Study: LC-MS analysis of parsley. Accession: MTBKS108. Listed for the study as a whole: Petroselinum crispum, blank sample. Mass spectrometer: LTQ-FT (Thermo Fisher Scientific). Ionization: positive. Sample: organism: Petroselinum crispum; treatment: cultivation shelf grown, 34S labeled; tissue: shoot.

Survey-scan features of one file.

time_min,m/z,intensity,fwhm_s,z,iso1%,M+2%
9.84,371.9577,1.7e4,16,-,-,-
9.84,516.9704,1.6e4,39,-,-,-
9.84,561.1931,1.6e4,39,-,-,-
9.87,353.9469,2.7e4,41,1,29,38
9.87,467.9274,2.5e4,39,-,-,-
9.87,234.9613,2.3e4,28,-,-,-
9.87,750.2009,2.0e4,39,-,-,-
9.87,554.9130,1.7e4,35,-,-,-
9.87,513.8869,1.6e4,28,-,-,-
9.91,257.9772,1.1e5,12,1,5,-
9.91,239.9668,3.0e4,22,-,-,-
9.91,553.9127,2.9e4,35,-,-,-
9.91,394.9736,2.9e4,39,1,21,-
9.91,581.5545,2.6e4,16,-,-,-
9.91,964.8197,2.4e4,39,-,-,-
9.91,690.5925,2.2e4,20,-,-,-
9.91,962.2371,2.1e4,39,-,-,-
9.91,649.9694,2.1e4,18,-,-,-
9.91,612.6435,1.8e4,39,-,-,-
9.91,959.6685,1.8e4,35,-,-,-
9.91,555.9100,1.7e4,37,-,-,-
9.94,439.9323,6.4e4,39,1,29,38
9.94,369.9245,2.5e4,19,-,-,-
9.94,613.8607,2.4e4,16,-,-,-
9.94,213.0184,2.3e4,20,-,-,-
9.94,552.4768,2.3e4,18,-,-,-
9.94,442.8781,2.2e4,16,-,-,-
9.94,526.1693,2.1e4,16,-,-,-
9.94,282.9908,2.0e4,39,-,-,-
9.94,556.8586,1.9e4,28,1,38,44
9.94,562.0705,1.9e4,39,-,-,-
9.94,967.4158,1.8e4,39,-,-,-
9.94,1120.5994,1.7e4,43,-,-,-
9.94,167.0130,1.7e4,14,-,-,-
9.94,281.9941,1.6e4,37,-,-,-
9.94,1124.1030,1.6e4,41,-,-,-
9.98,483.9049,3.3e4,24,-,-,-
9.98,167.0127,1.6e4,39,-,-,-
10.70,526.7595,1.0e5,13,1,2,36
10.70,612.7204,3.0e4,13,-,-,-
